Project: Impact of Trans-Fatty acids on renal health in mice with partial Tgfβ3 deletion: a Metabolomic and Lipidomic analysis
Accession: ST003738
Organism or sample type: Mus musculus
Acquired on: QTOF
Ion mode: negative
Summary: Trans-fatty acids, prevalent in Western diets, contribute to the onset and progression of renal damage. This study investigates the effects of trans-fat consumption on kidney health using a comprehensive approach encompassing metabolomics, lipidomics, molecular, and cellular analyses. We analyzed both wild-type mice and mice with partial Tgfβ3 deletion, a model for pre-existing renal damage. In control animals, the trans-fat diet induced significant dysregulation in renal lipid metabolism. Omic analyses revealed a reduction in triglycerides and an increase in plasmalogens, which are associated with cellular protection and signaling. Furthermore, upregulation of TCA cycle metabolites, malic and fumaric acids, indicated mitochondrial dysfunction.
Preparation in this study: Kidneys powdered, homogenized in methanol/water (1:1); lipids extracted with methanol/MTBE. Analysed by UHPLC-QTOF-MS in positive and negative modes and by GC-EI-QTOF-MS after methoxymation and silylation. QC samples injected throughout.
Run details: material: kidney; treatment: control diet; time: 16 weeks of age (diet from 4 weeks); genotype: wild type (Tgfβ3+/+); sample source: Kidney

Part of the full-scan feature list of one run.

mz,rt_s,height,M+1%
376.928,1528,9.5e2,-
398.886,1528,9.4e2,-
148.917,1529,1.4e3,-
276.896,1529,1.2e3,-
462.977,1529,1.2e3,-
466.828,1529,1.0e3,-
248.885,1530,1.3e3,-
545.969,1530,1.2e3,-
137.873,1530,1.1e3,-
229.917,1530,9.4e2,-
205.986,1531,9.4e2,-
303.861,1532,1.1e3,-
589.762,1532,9.6e2,-
845.948,1533,3.0e3,-
443.830,1534,3.0e3,-
188.933,1534,2.1e3,-
207.920,1534,1.7e3,-
236.928,1534,1.4e3,-
862.944,1535,1.1e3,-
236.947,1535,1.0e3,-
995.939,1536,2.0e3,-
446.905,1536,1.3e3,-
269.131,1537,1.3e3,-
598.850,1537,1.3e3,-
480.815,1537,1.1e3,-
165.041,1537,1.0e3,-
404.847,1537,9.4e2,-
191.001,1539,1.2e3,-
295.988,1539,1.1e3,-
424.984,1539,1.0e3,-
392.886,1539,9.7e2,-
99.946,1540,2.4e3,-
178.951,1540,1.7e3,-
303.882,1540,1.3e3,-
806.964,1540,1.1e3,-
418.847,1541,1.1e3,-
308.906,1541,1.0e3,-
233.944,1542,1.3e3,-
266.151,1542,1.0e3,-
398.883,1543,1.2e3,-
232.892,1544,9.6e2,-
342.850,1545,1.2e3,-
676.793,1545,1.1e3,-
181.925,1545,9.7e2,-
188.941,1546,2.1e3,-
328.955,1546,1.4e3,-
166.924,1546,9.9e2,-
367.905,1547,1.2e3,-
374.986,1547,1.1e3,-
305.913,1547,1.1e3,-
250.983,1547,1.0e3,-
447.974,1547,1.0e3,-
355.028,1547,9.7e2,-
375.950,1548,1.8e3,-
219.966,1548,1.7e3,-
278.909,1548,1.0e3,-
459.002,1548,9.8e2,-
480.880,1548,9.5e2,-
371.900,1549,1.1e3,-
154.991,1550,1.3e3,-
254.935,1551,1.7e3,-
341.109,1551,1.6e3,-
344.979,1551,1.2e3,-
336.860,1552,2.7e3,-
144.922,1552,1.0e3,-
610.975,1552,9.7e2,-
321.892,1552,9.7e2,-
573.790,1553,1.3e3,-
124.934,1554,1.2e3,-
303.861,1555,1.2e3,-
706.958,1556,1.0e3,-
856.948,1556,9.9e2,-
122.931,1557,2.1e3,-
233.938,1557,1.2e3,-
924.937,1557,1.2e3,-
188.940,1558,2.0e3,-
56.964,1558,1.1e3,-
392.886,1558,1.0e3,-
326.877,1558,9.7e2,-
744.779,1558,9.4e2,-
842.947,1559,9.9e2,-
473.284,1560,1.4e3,-
508.873,1560,1.0e3,-
404.977,1560,1.0e3,-
248.937,1561,1.4e3,-
950.945,1561,1.2e3,-
416.847,1561,1.1e3,-
291.884,1561,1.0e3,-
390.875,1561,9.6e2,-
624.798,1561,9.5e2,-
136.863,1562,1.0e3,-
862.945,1562,9.8e2,-
191.931,1563,2.1e3,-
426.969,1563,1.9e3,-
182.898,1563,1.9e3,-
248.882,1563,1.3e3,-
250.940,1563,1.3e3,-
239.947,1563,9.7e2,-
738.949,1564,1.4e3,-
881.946,1564,1.1e3,-
344.865,1564,1.0e3,-
224.996,1565,9.5e2,-
340.203,1565,9.3e2,-
276.899,1566,9.7e2,-
225.915,1566,9.4e2,-
123.878,1567,1.8e3,-
200.986,1567,1.1e3,-
151.893,1567,9.4e2,-
460.985,1568,1.1e3,-
740.081,1568,9.3e2,-
233.943,1569,1.2e3,-
321.894,1569,1.1e3,-
157.931,1570,1.2e3,-
256.933,1570,9.4e2,-
262.911,1571,1.1e3,-
533.019,1571,1.0e3,-
539.896,1571,9.8e2,-
188.888,1573,1.0e3,-
219.951,1574,1.5e3,-
184.920,1574,1.2e3,-
305.861,1575,1.8e3,-
530.866,1575,1.3e3,-
339.988,1575,1.2e3,-
447.974,1575,1.1e3,-
164.836,1576,1.2e3,-
336.863,1577,2.8e3,-
225.915,1577,1.1e3,-
814.098,1577,9.4e2,-
187.888,1578,9.6e2,-
248.886,1579,1.2e3,-
392.882,1579,1.1e3,-
458.863,1579,9.7e2,-
666.062,1579,9.6e2,-
233.945,1580,1.2e3,-
229.917,1580,1.1e3,-
174.997,1580,9.9e2,-
137.873,1580,9.7e2,-
592.835,1581,1.1e3,-
124.933,1581,1.0e3,-
270.976,1583,1.0e3,-
175.910,1584,1.5e3,-
524.975,1584,9.7e2,-
121.029,1585,1.6e3,-
473.283,1585,1.2e3,-
404.854,1585,1.0e3,-
478.823,1585,1.0e3,-
305.912,1585,9.7e2,-
188.933,1586,2.0e3,-
188.946,1586,1.9e3,-
236.928,1586,1.3e3,-
236.946,1586,9.7e2,-
556.814,1587,1.1e3,-
974.933,1587,1.0e3,-
250.144,1587,1.0e3,-
194.951,1588,9.6e2,-
666.836,1589,9.8e2,-
582.879,1589,9.7e2,-
246.936,1590,1.3e3,-
319.890,1590,1.2e3,-
166.923,1590,1.2e3,-
166.866,1590,1.1e3,-
144.870,1590,1.0e3,-
201.894,1591,1.1e3,-
92.902,1592,1.5e3,-
219.966,1592,1.5e3,-
219.951,1592,1.3e3,-
806.959,1593,9.4e2,-
308.906,1594,1.0e3,-
184.889,1595,1.3e3,-
374.955,1596,1.2e3,-
181.926,1596,1.1e3,-
148.917,1597,1.4e3,-
56.964,1597,1.1e3,-
276.897,1598,1.4e3,-
233.944,1598,1.4e3,-
398.884,1598,1.1e3,-
290.934,1599,1.1e3,-
219.959,1600,1.5e3,-
604.800,1600,1.1e3,-
342.851,1601,1.1e3,-
188.939,1603,2.2e3,-
390.875,1603,9.4e2,-
576.973,1604,1.1e3,-
371.901,1604,9.7e2,-
306.911,1605,1.5e3,-
187.888,1605,1.2e3,-
455.792,1605,1.0e3,-
88.933,1606,1.2e3,-
250.982,1606,1.1e3,-
610.975,1606,9.9e2,-
1045.935,1606,9.6e2,-
305.863,1607,1.8e3,-
290.986,1607,1.2e3,-
305.863,1608,1.9e3,-
900.948,1608,1.3e3,-
248.885,1608,1.3e3,-
61.989,1608,1.2e3,-
473.284,1609,1.2e3,-
404.977,1609,9.4e2,-
219.966,1610,1.4e3,-
392.883,1610,1.2e3,-
262.911,1610,1.1e3,-
602.793,1610,9.9e2,-
160.842,1611,3.1e3,-
579.806,1611,1.0e3,-
267.934,1611,9.8e2,-
86.976,1612,1.5e3,-
604.798,1612,1.1e3,-
344.863,1612,9.7e2,-
411.881,1612,9.3e2,-
143.949,1613,9.9e2,-
148.954,1614,1.0e3,-
374.986,1614,9.9e2,-
270.976,1614,9.7e2,-
233.942,1615,1.5e3,-
624.961,1616,1.1e3,-
116.986,1617,1.5e3,-
162.839,1618,3.0e3,-
204.891,1618,1.1e3,-
269.131,1618,9.4e2,-
217.952,1619,1.2e3,-
123.005,1619,1.2e3,-
162.932,1620,1.1e3,-
480.815,1620,9.4e2,-
225.915,1621,9.9e2,-
390.875,1621,9.4e2,-
248.886,1622,1.2e3,-
184.922,1622,1.0e3,-
56.964,1622,9.9e2,-
367.902,1622,9.5e2,-
372.900,1623,1.2e3,-
856.948,1623,1.0e3,-
618.782,1624,1.0e3,-
154.992,1625,1.1e3,-
342.848,1626,1.1e3,-
592.833,1626,1.1e3,-
194.950,1626,1.0e3,-
148.948,1626,1.0e3,-
188.887,1627,1.0e3,-
335.862,1627,9.9e2,-
308.905,1627,9.6e2,-
384.862,1628,1.0e3,-
276.899,1628,1.0e3,-
510.981,1628,1.0e3,-
260.863,1628,9.9e2,-
181.926,1628,9.5e2,-
128.933,1629,1.3e3,-
303.883,1629,1.3e3,-
219.966,1631,1.5e3,-
200.986,1631,9.8e2,-
191.001,1632,1.0e3,-
589.762,1632,9.8e2,-
478.823,1632,9.8e2,-
321.895,1633,1.2e3,-
404.853,1633,1.1e3,-
269.131,1633,1.1e3,-
323.899,1633,9.7e2,-
274.863,1634,1.5e3,-
788.946,1634,1.5e3,-
290.934,1636,1.1e3,-
351.907,1636,9.4e2,-
186.886,1637,1.0e3,-
295.989,1638,1.1e3,-
148.947,1638,9.9e2,-
143.937,1639,1.9e3,-
170.988,1639,1.3e3,-
184.921,1639,1.1e3,-
118.980,1641,2.4e3,-
117.936,1641,1.2e3,-
404.977,1642,1.0e3,-
638.958,1642,9.7e2,-
61.989,1643,1.0e3,-
188.946,1644,2.0e3,-
418.849,1644,1.3e3,-
56.964,1644,1.1e3,-
134.988,1645,1.5e3,-
194.951,1645,1.0e3,-
297.901,1646,9.5e2,-
291.884,1647,1.2e3,-
187.888,1647,1.1e3,-
378.980,1647,9.3e2,-
248.883,1648,1.3e3,-
670.029,1648,1.0e3,-
144.922,1648,9.4e2,-
339.876,1649,1.5e3,-
233.946,1649,1.2e3,-
681.058,1649,1.1e3,-
466.827,1649,1.0e3,-
270.976,1649,1.0e3,-
276.894,1650,9.6e2,-
272.961,1650,9.5e2,-
350.861,1651,1.8e3,-
838.942,1651,1.6e3,-
216.873,1651,9.5e2,-
250.145,1651,9.4e2,-
303.861,1652,1.2e3,-
171.875,1652,1.0e3,-
398.883,1654,1.2e3,-
321.890,1654,1.1e3,-
336.863,1656,2.9e3,-
458.862,1656,1.0e3,-
1049.934,1656,9.7e2,-
188.933,1657,2.1e3,-
184.889,1657,1.1e3,-
439.888,1658,1.2e3,-
295.989,1660,1.3e3,-
233.940,1660,1.1e3,-
88.934,1660,9.4e2,-
219.951,1662,1.3e3,-
365.889,1662,1.2e3,-
291.883,1663,1.2e3,-
164.836,1664,1.4e3,-
201.893,1664,9.8e2,-
188.887,1664,9.6e2,-
305.866,1666,1.4e3,-
390.876,1667,9.9e2,-
371.902,1667,9.6e2,-
152.899,1668,1.7e3,-
203.890,1668,9.7e2,-
938.937,1668,9.6e2,-
589.762,1668,9.5e2,-
236.928,1669,1.3e3,-
455.792,1669,1.0e3,-
291.886,1671,1.2e3,-
367.903,1671,1.2e3,-
392.884,1671,1.0e3,-
306.911,1673,1.5e3,-
602.794,1673,9.4e2,-
1094.927,1673,9.3e2,-
154.991,1674,1.2e3,-
250.940,1674,1.0e3,-
321.893,1675,1.1e3,-
681.057,1675,1.0e3,-
342.848,1676,1.1e3,-
219.951,1677,1.9e3,-
116.986,1677,1.4e3,-
233.946,1677,1.2e3,-
144.923,1677,1.0e3,-
148.917,1678,1.6e3,-
378.980,1678,1.1e3,-
305.914,1678,9.9e2,-
489.827,1679,1.4e3,-
732.048,1679,9.5e2,-
688.954,1681,1.3e3,-
550.800,1682,1.0e3,-
191.946,1683,2.5e3,-
248.885,1683,1.3e3,-
458.863,1683,9.4e2,-
148.950,1685,1.1e3,-
879.087,1685,1.0e3,-
236.928,1686,1.3e3,-
276.898,1686,1.0e3,-
686.766,1686,9.5e2,-
952.106,1687,1.1e3,-
170.988,1688,1.2e3,-
656.031,1688,1.2e3,-
91.022,1688,1.1e3,-
311.961,1688,1.0e3,-
88.934,1688,9.6e2,-
130.888,1689,2.7e3,-
336.876,1689,2.0e3,-
465.918,1689,1.2e3,-
354.979,1689,9.6e2,-
181.992,1689,9.5e2,-
336.860,1690,3.0e3,-
233.945,1690,1.3e3,-
449.971,1690,1.2e3,-
376.950,1690,1.2e3,-
754.075,1691,1.1e3,-
166.866,1692,1.0e3,-
392.880,1692,9.8e2,-
236.947,1693,1.2e3,-
255.940,1693,1.1e3,-
148.952,1694,1.1e3,-
258.983,1694,1.1e3,-
266.152,1694,9.7e2,-
336.864,1695,2.9e3,-
523.779,1695,1.2e3,-
398.882,1695,1.2e3,-
484.830,1695,1.1e3,-
184.921,1695,1.1e3,-
225.915,1695,1.0e3,-
188.934,1696,1.9e3,-
291.884,1697,1.2e3,-
534.018,1697,1.1e3,-
545.970,1697,1.1e3,-
670.029,1697,9.5e2,-
164.837,1698,1.0e3,-
452.850,1698,9.4e2,-
353.857,1699,1.8e3,-
121.029,1699,1.3e3,-
666.834,1699,1.0e3,-
412.995,1699,9.8e2,-
351.907,1699,9.7e2,-
219.966,1700,2.1e3,-
61.989,1700,1.0e3,-
310.859,1701,1.3e3,-
342.850,1701,9.7e2,-
188.942,1702,2.0e3,-
144.923,1702,1.2e3,-
